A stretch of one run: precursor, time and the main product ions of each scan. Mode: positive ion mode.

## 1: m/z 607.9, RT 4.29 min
84.1; 8 | 173.5; 24 | 173.5; 8 | 196.3; 20 | 275.4; 8 | 279.4; 36 | 280.4; 8 | 307.4; 16 |
350.5; 36 | 351.5; 9 | 447.7; 100 | 448.7; 24 | 589.9; 48 | 590.9; 18

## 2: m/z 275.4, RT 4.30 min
69.1; 5 | 84.1; 50 | 86.2; 100 | 116.2; 5 | 132.2; 66 | 144.2; 28 | 162.2; 3 | 170.3; 4 |
198.3; 9 | 212.3; 8 | 257.4; 2 | 258.4; 16 | 275.4; 6 | 275.4; 23

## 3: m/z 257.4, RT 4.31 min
69.1; 63 | 83.1; 29 | 84.1; 40 | 86.2; 50 | 128.2; 34 | 144.2; 63 | 184.3; 46 | 195.3; 29 |
198.3; 45 | 199.3; 45 | 212.3; 100 | 223.3; 57 | 240.4; 34 | 241.3; 36

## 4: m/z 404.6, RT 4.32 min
126.2; 9 | 154.2; 17 | 173.5; 8 | 238.3; 7 | 256.3; 9 | 286.4; 100 | 323.4; 10 | 351.5; 12 |
369.5; 14 | 387.5; 10 | 404.5; 13 | 404.6; 88 | 404.6; 52 | 404.6; 9

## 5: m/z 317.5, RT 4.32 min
152.2; 10 | 166.3; 9 | 184.3; 11 | 187.3; 17 | 253.4; 21 | 257.4; 18 | 283.4; 11 | 285.4; 29 |
301.4; 13 | 317.4; 37 | 317.4; 13 | 317.5; 60 | 317.5; 100 | 317.5; 22

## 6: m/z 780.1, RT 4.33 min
138.2; 14 | 142.2; 26 | 173.5; 100 | 173.5; 15 | 187.3; 63 | 253.4; 17 | 290.5; 9 | 312.5; 11 |
330.5; 24 | 576.9; 57 | 577.9; 14 | 762.1; 17 | 763.1; 9 | 780.1; 29

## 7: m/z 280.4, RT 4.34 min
113.1; 10 | 136.2; 31 | 148.2; 3 | 160.2; 4 | 178.2; 2 | 188.2; 100 | 206.3; 16 | 216.3; 2 |
220.3; 37 | 248.3; 10 | 248.3; 3 | 280.4; 78 | 280.4; 7 | 280.5; 10

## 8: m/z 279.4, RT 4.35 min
113.1; 11 | 136.2; 30 | 147.2; 67 | 149.2; 7 | 188.2; 100 | 206.3; 15 | 219.3; 14 | 220.3; 34 |
247.4; 6 | 248.3; 11 | 261.4; 9 | 279.4; 38 | 279.4; 39 | 279.4; 12

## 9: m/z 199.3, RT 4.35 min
74.2; 83 | 79.1; 22 | 93.2; 63 | 95.1; 32 | 97.2; 24 | 115.1; 43 | 121.2; 100 | 123.2; 70 |
139.2; 58 | 141.2; 22 | 167.2; 40 | 181.3; 24 | 199.3; 22 | 199.4; 27

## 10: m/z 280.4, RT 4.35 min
113.1; 10 | 136.2; 30 | 160.2; 4 | 188.2; 100 | 189.2; 2 | 202.3; 2 | 206.3; 18 | 220.3; 34 |
248.3; 10 | 248.3; 4 | 262.4; 3 | 280.4; 73 | 280.4; 10 | 280.5; 14

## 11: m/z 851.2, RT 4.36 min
142.2; 10 | 168.1; 8 | 168.2; 9 | 173.5; 14 | 173.5; 100 | 173.6; 18 | 183.5; 8 | 187.3; 24 |
194.0; 7 | 316.5; 12 | 323.5; 10 | 546.8; 10 | 587.8; 9 | 620.1; 9

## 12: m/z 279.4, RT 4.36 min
113.1; 12 | 136.2; 30 | 147.2; 38 | 149.2; 7 | 188.2; 100 | 206.3; 14 | 219.3; 9 | 220.3; 34 |
247.4; 7 | 248.3; 11 | 261.4; 7 | 279.4; 32 | 279.4; 30 | 279.4; 11

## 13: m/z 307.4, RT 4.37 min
61.1; 7 | 84.1; 45 | 104.2; 67 | 116.2; 12 | 144.2; 17 | 147.2; 59 | 164.2; 100 | 182.3; 7 |
230.3; 10 | 275.4; 10 | 289.4; 10 | 290.4; 14 | 307.4; 40 | 307.5; 34

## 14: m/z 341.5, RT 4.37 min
173.5; 5 | 207.3; 4 | 250.4; 3 | 261.4; 3 | 282.4; 18 | 283.4; 3 | 307.4; 4 | 323.5; 5 |
324.4; 6 | 324.5; 5 | 325.4; 5 | 326.5; 3 | 341.5; 100 | 341.5; 8

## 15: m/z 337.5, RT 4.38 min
169.2; 11 | 173.5; 9 | 246.4; 7 | 277.4; 9 | 287.4; 28 | 291.4; 7 | 305.4; 38 | 305.5; 9 |
319.4; 22 | 320.4; 17 | 320.5; 8 | 337.5; 100 | 337.5; 90 | 337.6; 23

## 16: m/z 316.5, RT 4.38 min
62.1; 6 | 81.2; 7 | 82.2; 3 | 84.2; 4 | 102.2; 100 | 103.2; 41 | 115.2; 7 | 116.2; 2 |
123.2; 18 | 124.2; 19 | 128.2; 4 | 129.2; 2 | 283.4; 3 | 301.4; 2

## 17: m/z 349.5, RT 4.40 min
86.2; 8 | 255.4; 7 | 263.4; 23 | 289.4; 6 | 305.5; 7 | 317.4; 7 | 317.5; 18 | 331.5; 12 |
331.5; 13 | 332.4; 9 | 332.5; 6 | 349.5; 62 | 349.5; 100 | 349.6; 22

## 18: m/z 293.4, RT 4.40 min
70.1; 5 | 120.2; 11 | 130.2; 28 | 136.2; 11 | 177.3; 10 | 231.4; 6 | 233.4; 7 | 243.4; 10 |
261.4; 35 | 275.4; 17 | 276.4; 6 | 293.4; 8 | 293.4; 100 | 293.5; 14

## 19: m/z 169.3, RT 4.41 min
79.1; 8 | 81.2; 21 | 83.1; 8 | 95.2; 5 | 99.1; 5 | 109.2; 100 | 111.2; 67 | 123.2; 30 |
127.2; 5 | 137.2; 8 | 141.2; 6 | 151.2; 31 | 169.2; 34 | 169.3; 15

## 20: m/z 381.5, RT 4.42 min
74.1; 14 | 84.1; 15 | 122.1; 29 | 144.2; 46 | 191.2; 45 | 222.2; 16 | 239.3; 30 | 363.5; 20 |
363.5; 22 | 364.5; 15 | 364.5; 15 | 381.5; 26 | 381.5; 100 | 381.6; 65

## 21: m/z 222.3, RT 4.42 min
58.1; 6 | 123.2; 7 | 147.2; 8 | 162.3; 8 | 175.2; 34 | 176.2; 22 | 176.3; 13 | 190.3; 14 |
204.3; 79 | 204.3; 6 | 222.3; 9 | 222.3; 100 | 222.4; 68 | 222.4; 19

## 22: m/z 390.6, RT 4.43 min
90.1; 19 | 116.2; 29 | 149.2; 85 | 168.2; 73 | 172.2; 29 | 196.3; 55 | 215.3; 20 | 243.3; 41 |
309.4; 17 | 337.4; 16 | 355.5; 28 | 390.5; 33 | 390.6; 100 | 390.6; 75

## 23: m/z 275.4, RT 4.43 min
56.1; 2 | 72.2; 100 | 84.1; 44 | 86.2; 3 | 116.2; 5 | 132.2; 80 | 144.2; 16 | 162.2; 2 |
170.3; 5 | 198.3; 18 | 243.4; 2 | 258.4; 16 | 275.4; 2 | 275.4; 14

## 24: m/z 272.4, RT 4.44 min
56.1; 2 | 72.2; 100 | 84.1; 45 | 86.2; 5 | 101.2; 2 | 102.2; 2 | 116.2; 5 | 132.2; 83 |
144.2; 17 | 170.3; 5 | 198.3; 21 | 239.3; 2 | 243.4; 5 | 258.4; 17

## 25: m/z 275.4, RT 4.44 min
72.2; 100 | 84.1; 46 | 86.2; 5 | 116.2; 4 | 132.2; 88 | 144.2; 19 | 162.2; 2 | 170.3; 6 |
197.3; 2 | 198.3; 19 | 243.4; 4 | 258.4; 18 | 275.4; 3 | 275.4; 16

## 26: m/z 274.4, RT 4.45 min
72.2; 100 | 84.1; 49 | 86.2; 11 | 116.2; 6 | 132.2; 88 | 144.2; 17 | 170.3; 6 | 198.3; 21 |
243.4; 9 | 258.4; 17 | 274.4; 8 | 274.4; 30 | 274.4; 12 | 274.5; 60

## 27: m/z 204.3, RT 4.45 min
84.1; 13 | 86.2; 18 | 87.2; 18 | 95.2; 11 | 109.2; 11 | 126.2; 9 | 137.2; 23 | 138.2; 9 |
173.5; 10 | 204.3; 15 | 204.3; 27 | 204.3; 11 | 204.3; 55 | 204.4; 100

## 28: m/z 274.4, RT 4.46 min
72.2; 100 | 84.1; 65 | 86.2; 33 | 132.2; 99 | 144.2; 22 | 197.3; 9 | 198.3; 20 | 243.4; 17 |
256.4; 11 | 258.4; 19 | 274.4; 10 | 274.4; 46 | 274.4; 12 | 274.5; 79

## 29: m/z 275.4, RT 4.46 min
72.2; 98 | 84.1; 66 | 86.2; 35 | 116.2; 7 | 132.2; 100 | 144.2; 28 | 170.3; 6 | 198.3; 22 |
212.3; 3 | 215.3; 4 | 243.4; 11 | 258.4; 20 | 275.4; 6 | 275.4; 20

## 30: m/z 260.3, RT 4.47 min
59.1; 6 | 94.1; 4 | 95.2; 33 | 102.2; 9 | 109.2; 7 | 111.2; 24 | 135.2; 4 | 136.2; 5 |
152.2; 10 | 196.3; 4 | 200.2; 65 | 260.3; 83 | 260.4; 4 | 260.4; 100

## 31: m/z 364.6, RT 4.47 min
305.4; 3 | 314.5; 3 | 319.4; 3 | 323.4; 5 | 332.5; 27 | 333.4; 4 | 333.5; 3 | 333.5; 5 |
347.5; 7 | 347.5; 6 | 364.5; 14 | 364.5; 35 | 364.6; 100 | 364.6; 4

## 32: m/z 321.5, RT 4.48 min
201.3; 11 | 219.3; 4 | 229.3; 4 | 243.4; 4 | 271.4; 22 | 276.4; 4 | 277.4; 6 | 289.4; 9 |
303.4; 26 | 304.4; 4 | 321.4; 6 | 321.5; 100 | 321.5; 27 | 321.5; 7

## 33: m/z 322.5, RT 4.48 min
163.2; 1 | 230.4; 4 | 258.4; 2 | 263.4; 2 | 276.4; 5 | 291.4; 3 | 304.5; 4 | 305.5; 5 |
322.5; 100

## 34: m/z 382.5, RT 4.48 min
74.1; 26 | 84.1; 22 | 112.2; 18 | 122.1; 46 | 144.2; 58 | 191.2; 58 | 222.2; 26 | 239.3; 55 |
293.4; 19 | 365.5; 33 | 382.5; 19 | 382.5; 27 | 382.6; 100 | 382.6; 92

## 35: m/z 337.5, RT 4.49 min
173.5; 11 | 191.3; 10 | 277.4; 9 | 287.4; 10 | 292.4; 7 | 305.4; 12 | 305.5; 10 | 319.4; 19 |
319.5; 13 | 320.4; 11 | 320.5; 8 | 337.5; 60 | 337.5; 100 | 337.6; 32

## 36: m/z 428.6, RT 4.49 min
111.2; 26 | 173.5; 37 | 329.4; 27 | 347.5; 52 | 365.5; 40 | 375.5; 47 | 375.5; 30 | 393.5; 100 |
393.5; 30 | 394.5; 23 | 411.5; 78 | 411.6; 25 | 428.6; 42 | 428.6; 39

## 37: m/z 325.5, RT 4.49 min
248.3; 11 | 265.4; 12 | 266.4; 8 | 276.4; 9 | 279.4; 11 | 293.4; 16 | 293.4; 8 | 307.4; 17 |
307.5; 11 | 308.4; 22 | 308.5; 9 | 325.5; 44 | 325.5; 100 | 325.5; 37

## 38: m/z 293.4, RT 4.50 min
70.1; 11 | 124.2; 4 | 130.2; 57 | 136.2; 21 | 233.4; 5 | 243.4; 5 | 247.4; 6 | 261.4; 14 |
275.4; 5 | 275.4; 32 | 276.4; 6 | 293.4; 8 | 293.4; 100 | 293.5; 11

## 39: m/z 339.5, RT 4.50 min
261.4; 9 | 262.4; 11 | 276.4; 9 | 279.4; 8 | 289.4; 10 | 290.4; 10 | 294.4; 9 | 304.4; 11 |
307.4; 32 | 308.4; 10 | 321.5; 19 | 322.4; 21 | 339.5; 100 | 339.5; 76

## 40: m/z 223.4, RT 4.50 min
59.1; 100 | 87.1; 5 | 89.1; 53 | 93.2; 6 | 103.2; 17 | 114.1; 44 | 132.1; 6 | 142.1; 21 |
147.2; 8 | 160.1; 11 | 165.3; 7 | 223.3; 9 | 223.4; 13 | 223.4; 9

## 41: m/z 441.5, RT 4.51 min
173.5; 10 | 283.4; 10 | 284.4; 100 | 286.4; 58 | 300.4; 10 | 314.5; 23 | 361.5; 12 | 379.5; 8 |
389.5; 12 | 407.5; 14 | 407.5; 29 | 424.5; 8 | 425.5; 10 | 425.6; 19

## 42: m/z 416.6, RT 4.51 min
173.5; 30 | 289.4; 28 | 317.4; 28 | 321.4; 31 | 335.4; 58 | 353.5; 39 | 363.5; 55 | 363.5; 27 |
367.5; 27 | 381.5; 100 | 381.5; 39 | 399.5; 57 | 416.6; 52 | 416.6; 67

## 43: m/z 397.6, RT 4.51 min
317.4; 21 | 317.5; 21 | 345.4; 19 | 362.5; 24 | 363.5; 33 | 363.5; 27 | 365.5; 24 | 379.5; 26 |
380.5; 50 | 381.5; 23 | 397.5; 21 | 397.6; 90 | 397.6; 100 | 397.6; 19

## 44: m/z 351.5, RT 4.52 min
120.2; 32 | 173.5; 12 | 274.4; 8 | 275.4; 21 | 291.4; 9 | 310.4; 11 | 319.4; 44 | 333.4; 7 |
333.5; 17 | 334.5; 14 | 351.5; 11 | 351.5; 100 | 351.5; 58 | 351.6; 12

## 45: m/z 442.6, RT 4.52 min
173.5; 8 | 284.4; 40 | 285.4; 8 | 286.4; 21 | 314.5; 8 | 361.5; 11 | 379.5; 8 | 389.5; 14 |
407.5; 11 | 407.5; 26 | 425.6; 14 | 442.5; 100 | 442.6; 15 | 442.7; 8

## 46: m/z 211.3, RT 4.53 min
81.1; 7 | 95.1; 26 | 95.2; 3 | 107.2; 35 | 109.2; 4 | 115.1; 3 | 129.1; 3 | 151.2; 100 |
153.2; 31 | 165.3; 3 | 173.5; 4 | 211.3; 3 | 211.4; 5 | 211.4; 4

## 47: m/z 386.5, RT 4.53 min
72.2; 27 | 86.2; 30 | 87.1; 41 | 173.5; 32 | 289.4; 24 | 307.4; 22 | 307.4; 47 | 325.4; 27 |
325.5; 28 | 335.4; 64 | 353.4; 49 | 353.5; 100 | 371.5; 24 | 371.5; 42

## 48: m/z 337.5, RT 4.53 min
259.4; 10 | 260.3; 15 | 277.4; 10 | 287.4; 20 | 292.4; 14 | 305.4; 28 | 305.5; 19 | 319.4; 22 |
319.5; 23 | 320.4; 15 | 320.5; 12 | 337.5; 72 | 337.5; 100 | 337.6; 52

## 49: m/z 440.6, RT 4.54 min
223.3; 6 | 226.3; 6 | 251.4; 5 | 253.4; 7 | 258.4; 6 | 267.4; 5 | 271.4; 8 | 283.4; 100 |
285.4; 56 | 297.4; 5 | 299.4; 11 | 313.4; 19 | 314.5; 7 | 423.6; 4

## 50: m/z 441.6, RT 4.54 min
173.5; 3 | 223.3; 3 | 226.3; 3 | 271.4; 4 | 283.4; 41 | 284.4; 9 | 285.4; 23 | 286.4; 6 |
299.4; 5 | 313.4; 9 | 314.5; 5 | 407.5; 4 | 441.5; 100 | 441.6; 4

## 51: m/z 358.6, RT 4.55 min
114.2; 31 | 132.2; 7 | 227.4; 14 | 228.4; 29 | 245.4; 23 | 295.4; 6 | 323.4; 11 | 340.6; 7 |
341.5; 9 | 341.6; 14 | 358.5; 13 | 358.6; 26 | 358.6; 6 | 358.6; 100

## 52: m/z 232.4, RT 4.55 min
95.2; 3 | 119.2; 4 | 134.2; 4 | 158.3; 6 | 158.3; 4 | 172.3; 13 | 173.5; 3 | 186.3; 15 |
214.3; 3 | 214.4; 18 | 232.3; 6 | 232.3; 5 | 232.4; 20 | 232.4; 100

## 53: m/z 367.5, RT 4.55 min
69.1; 17 | 87.1; 20 | 89.1; 15 | 111.2; 14 | 304.4; 12 | 322.4; 12 | 327.4; 21 | 335.5; 21 |
349.5; 29 | 350.5; 24 | 350.5; 12 | 367.5; 60 | 367.6; 100 | 367.6; 27

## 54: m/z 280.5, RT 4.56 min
127.2; 2 | 173.5; 1 | 180.3; 6 | 181.3; 3 | 212.3; 18 | 220.4; 3 | 248.3; 4 | 262.4; 2 |
262.4; 2 | 280.4; 6 | 280.5; 100

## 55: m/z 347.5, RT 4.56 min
86.2; 5 | 173.5; 7 | 255.4; 4 | 283.4; 6 | 287.4; 4 | 313.4; 4 | 313.4; 4 | 315.4; 39 |
316.5; 8 | 329.4; 4 | 329.5; 4 | 347.5; 10 | 347.5; 100 | 347.5; 25

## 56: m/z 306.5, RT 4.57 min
96.2; 5 | 127.2; 7 | 228.4; 5 | 256.4; 5 | 260.4; 3 | 261.4; 4 | 274.4; 12 | 275.4; 3 |
275.4; 13 | 288.4; 10 | 289.4; 4 | 306.4; 21 | 306.5; 100 | 306.5; 41

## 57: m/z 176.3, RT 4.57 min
59.1; 4 | 77.8; 1 | 84.1; 3 | 106.3; 1 | 133.2; 10 | 134.2; 1 | 135.2; 1 | 146.2; 2 |
161.2; 3 | 173.5; 3 | 173.5; 2 | 176.2; 6 | 176.3; 38 | 176.3; 100

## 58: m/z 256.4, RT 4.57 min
69.1; 35 | 86.2; 30 | 114.2; 89 | 138.2; 27 | 146.3; 100 | 166.3; 21 | 173.5; 35 | 180.3; 21 |
184.3; 27 | 223.3; 26 | 240.4; 22 | 240.4; 23 | 241.3; 31 | 242.4; 96

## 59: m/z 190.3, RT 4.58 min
65.1; 5 | 95.2; 5 | 100.2; 8 | 107.2; 7 | 121.1; 8 | 149.1; 6 | 149.2; 68 | 149.2; 19 |
160.2; 5 | 175.3; 14 | 190.3; 11 | 190.3; 5 | 190.3; 100 | 190.3; 43

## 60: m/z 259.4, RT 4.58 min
69.1; 22 | 79.1; 5 | 96.2; 10 | 97.2; 4 | 114.2; 87 | 129.2; 20 | 146.3; 48 | 156.3; 9 |
227.4; 8 | 228.4; 3 | 242.4; 84 | 259.4; 3 | 259.4; 4 | 259.5; 100

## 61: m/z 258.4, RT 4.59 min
69.1; 13 | 114.2; 33 | 138.2; 9 | 146.3; 29 | 152.3; 12 | 184.3; 9 | 208.3; 12 | 223.3; 10 |
242.4; 25 | 258.4; 12 | 258.4; 100 | 258.4; 82 | 258.4; 32 | 258.5; 14

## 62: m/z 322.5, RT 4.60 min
173.5; 3 | 177.3; 3 | 262.4; 5 | 273.4; 6 | 291.4; 3 | 291.4; 6 | 304.4; 5 | 305.4; 4 |
305.5; 9 | 322.4; 9 | 322.5; 4 | 322.5; 23 | 322.5; 100 | 322.6; 4

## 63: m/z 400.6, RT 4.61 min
85.1; 24 | 87.1; 27 | 173.2; 25 | 173.5; 30 | 301.4; 27 | 319.4; 50 | 337.5; 49 | 347.5; 54 |
365.4; 33 | 365.5; 100 | 383.5; 58 | 400.5; 25 | 400.6; 32 | 400.6; 38

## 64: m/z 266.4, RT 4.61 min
174.3; 3 | 188.3; 10 | 206.3; 4 | 206.3; 5 | 216.3; 10 | 220.4; 4 | 230.3; 4 | 234.3; 4 |
234.3; 10 | 248.4; 100 | 266.4; 10 | 266.4; 35 | 266.4; 19 | 266.5; 7

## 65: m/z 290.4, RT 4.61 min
71.1; 3 | 99.1; 100 | 100.1; 2 | 115.1; 1 | 158.3; 2 | 231.3; 6 | 290.4; 35 | 290.5; 14 |
290.5; 3

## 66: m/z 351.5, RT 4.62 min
173.5; 7 | 246.4; 6 | 274.4; 11 | 287.4; 8 | 288.4; 8 | 291.4; 10 | 319.4; 25 | 333.5; 18 |
334.5; 15 | 334.5; 7 | 351.5; 11 | 351.5; 100 | 351.5; 62 | 351.6; 13

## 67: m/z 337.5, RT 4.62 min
260.3; 6 | 277.4; 12 | 279.2; 19 | 292.4; 8 | 305.4; 19 | 305.5; 9 | 306.4; 6 | 319.4; 16 |
319.5; 10 | 320.4; 17 | 320.5; 7 | 337.5; 60 | 337.5; 100 | 337.6; 24

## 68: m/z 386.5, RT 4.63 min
173.5; 43 | 189.3; 28 | 231.3; 27 | 305.4; 49 | 323.4; 57 | 333.4; 51 | 333.5; 48 | 351.5; 100 |
351.5; 65 | 368.5; 31 | 369.5; 79 | 386.5; 35 | 386.6; 33 | 386.6; 59

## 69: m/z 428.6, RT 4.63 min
303.4; 23 | 317.4; 27 | 331.4; 30 | 335.4; 26 | 349.4; 26 | 349.5; 43 | 367.5; 30 | 367.5; 30 |
377.5; 26 | 377.5; 63 | 395.5; 54 | 395.5; 100 | 413.5; 29 | 413.6; 46

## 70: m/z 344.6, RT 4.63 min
87.1; 2 | 89.1; 100 | 90.2; 3 | 107.2; 1 | 130.2; 2 | 133.2; 71 | 134.2; 3 | 177.3; 17 |
221.4; 4 | 239.4; 4 | 283.5; 5 | 327.5; 61 | 328.5; 10 | 344.5; 2

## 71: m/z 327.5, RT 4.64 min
87.1; 3 | 89.1; 100 | 90.2; 2 | 99.1; 2 | 133.2; 54 | 134.2; 2 | 173.5; 2 | 177.3; 12 |
239.4; 2 | 283.5; 3 | 311.4; 2 | 327.4; 4 | 327.5; 4 | 327.5; 16

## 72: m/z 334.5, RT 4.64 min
70.1; 3 | 162.3; 4 | 230.4; 4 | 258.4; 3 | 275.4; 3 | 293.4; 4 | 299.4; 3 | 303.4; 11 |
317.4; 4 | 317.5; 5 | 334.5; 7 | 334.5; 36 | 334.5; 100 | 334.6; 8

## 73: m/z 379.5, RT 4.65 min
173.5; 11 | 232.3; 77 | 250.3; 100 | 251.3; 8 | 319.4; 7 | 320.4; 6 | 347.5; 11 | 361.5; 17 |
361.5; 7 | 362.5; 14 | 362.5; 8 | 379.5; 54 | 379.6; 66 | 379.6; 26

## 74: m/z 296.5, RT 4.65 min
180.3; 5 | 182.3; 3 | 197.2; 4 | 222.4; 8 | 236.4; 4 | 278.4; 4 | 278.4; 5 | 278.5; 4 |
279.4; 3 | 296.4; 4 | 296.4; 3 | 296.4; 13 | 296.5; 100 | 296.5; 15

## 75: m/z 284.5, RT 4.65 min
59.1; 24 | 87.1; 3 | 89.1; 18 | 103.1; 2 | 117.2; 100 | 133.2; 14 | 161.2; 6 | 207.3; 3 |
210.4; 4 | 267.4; 25 | 284.4; 4 | 284.5; 8 | 284.5; 10 | 284.6; 2

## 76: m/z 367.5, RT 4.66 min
173.5; 15 | 290.4; 10 | 304.4; 11 | 307.4; 10 | 308.4; 11 | 327.4; 14 | 332.4; 12 | 335.5; 22 |
349.5; 26 | 350.5; 26 | 350.5; 12 | 367.5; 66 | 367.6; 100 | 367.6; 27

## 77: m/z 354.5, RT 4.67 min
173.5; 7 | 217.3; 7 | 319.4; 9 | 322.4; 6 | 323.4; 9 | 336.4; 13 | 336.5; 11 | 336.5; 8 |
337.5; 18 | 338.5; 10 | 354.5; 10 | 354.5; 20 | 354.5; 100 | 354.6; 46

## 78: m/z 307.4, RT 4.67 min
203.3; 5 | 203.4; 5 | 206.3; 7 | 230.3; 6 | 247.4; 10 | 247.4; 61 | 257.4; 5 | 275.4; 7 |
275.4; 22 | 289.4; 10 | 289.4; 9 | 307.4; 35 | 307.5; 100 | 307.5; 18

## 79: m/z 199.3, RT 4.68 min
79.1; 20 | 85.1; 8 | 91.1; 29 | 93.2; 78 | 107.2; 19 | 107.2; 17 | 117.2; 28 | 121.2; 14 |
135.2; 100 | 145.2; 10 | 153.2; 16 | 163.2; 62 | 181.3; 11 | 199.3; 48

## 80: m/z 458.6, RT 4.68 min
173.5; 22 | 359.5; 30 | 363.5; 23 | 377.5; 41 | 387.5; 21 | 395.5; 30 | 405.5; 57 | 405.6; 25 |
423.5; 100 | 423.6; 34 | 424.6; 23 | 441.6; 41 | 458.6; 34 | 458.6; 45

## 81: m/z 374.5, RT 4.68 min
72.2; 21 | 86.2; 40 | 162.2; 44 | 185.3; 36 | 213.4; 16 | 293.4; 19 | 311.4; 19 | 321.4; 19 |
339.4; 36 | 339.5; 16 | 357.5; 17 | 374.5; 37 | 374.6; 100 | 374.6; 74

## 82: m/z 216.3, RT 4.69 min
79.1; 4 | 85.1; 3 | 91.1; 8 | 93.2; 34 | 107.2; 6 | 107.2; 6 | 117.2; 12 | 121.2; 4 |
135.2; 49 | 145.2; 4 | 153.2; 14 | 163.2; 36 | 181.3; 10 | 199.3; 100

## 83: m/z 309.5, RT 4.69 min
59.1; 27 | 84.1; 14 | 98.2; 19 | 120.2; 100 | 144.2; 18 | 162.2; 35 | 231.3; 15 | 235.3; 13 |
277.4; 24 | 291.4; 45 | 292.4; 16 | 309.5; 92 | 309.5; 74 | 309.5; 24

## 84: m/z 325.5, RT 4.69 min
74.1; 2 | 175.3; 6 | 203.3; 7 | 251.4; 30 | 266.4; 21 | 280.4; 3 | 293.4; 2 | 295.4; 3 |
308.4; 3 | 308.5; 3 | 310.5; 16 | 325.5; 7 | 325.5; 100 | 325.5; 8

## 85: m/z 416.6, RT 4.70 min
173.5; 25 | 317.4; 28 | 321.4; 22 | 335.4; 46 | 349.4; 19 | 353.5; 33 | 363.5; 45 | 363.5; 26 |
381.5; 87 | 381.5; 30 | 399.5; 42 | 416.6; 21 | 416.6; 36 | 416.6; 100

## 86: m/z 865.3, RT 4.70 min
116.2; 13 | 138.2; 21 | 142.2; 32 | 144.2; 13 | 173.5; 12 | 187.3; 100 | 253.4; 15 | 330.5; 41 |
361.6; 15 | 544.8; 29 | 545.8; 11 | 648.0; 15 | 762.1; 21 | 763.1; 25

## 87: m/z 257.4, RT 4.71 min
86.2; 23 | 98.2; 100 | 137.2; 19 | 139.2; 17 | 147.2; 18 | 151.2; 18 | 173.5; 24 | 179.2; 23 |
197.3; 92 | 225.3; 20 | 257.4; 30 | 257.4; 22 | 257.4; 98 | 257.4; 35

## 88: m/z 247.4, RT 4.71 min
56.1; 11 | 74.1; 63 | 84.1; 7 | 86.2; 66 | 146.3; 89 | 187.3; 21 | 201.3; 13 | 229.4; 32 |
229.4; 7 | 247.4; 9 | 247.4; 100 | 247.4; 10 | 247.4; 7 | 247.4; 7

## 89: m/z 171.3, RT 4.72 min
55.1; 8 | 72.1; 8 | 79.1; 8 | 81.2; 17 | 91.1; 8 | 93.2; 39 | 95.1; 12 | 107.2; 54 |
111.2; 18 | 125.2; 51 | 135.2; 27 | 153.2; 100 | 171.3; 8 | 171.3; 15

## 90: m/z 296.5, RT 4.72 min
162.3; 26 | 173.5; 2 | 222.4; 5 | 236.4; 2 | 264.4; 2 | 264.4; 2 | 265.4; 2 | 278.4; 3 |
278.5; 4 | 279.4; 2 | 296.4; 3 | 296.5; 100 | 296.5; 74 | 296.5; 11

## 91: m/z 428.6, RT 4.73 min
329.4; 23 | 329.5; 26 | 347.5; 48 | 365.5; 43 | 375.5; 47 | 375.5; 38 | 393.5; 100 | 393.5; 39 |
410.6; 26 | 411.5; 71 | 411.7; 25 | 428.6; 49 | 428.6; 32 | 428.6; 22

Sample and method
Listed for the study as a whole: Synechococcus, environmental samples
Acquired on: Orbitrap ID-X
Method: Orbitrap ID-X, positive mode, MS2
Extract: PPL solid-phase extraction
Study: DOM Interlab-LCMS 2021 - lab13
Tags: DOM, Interlab study
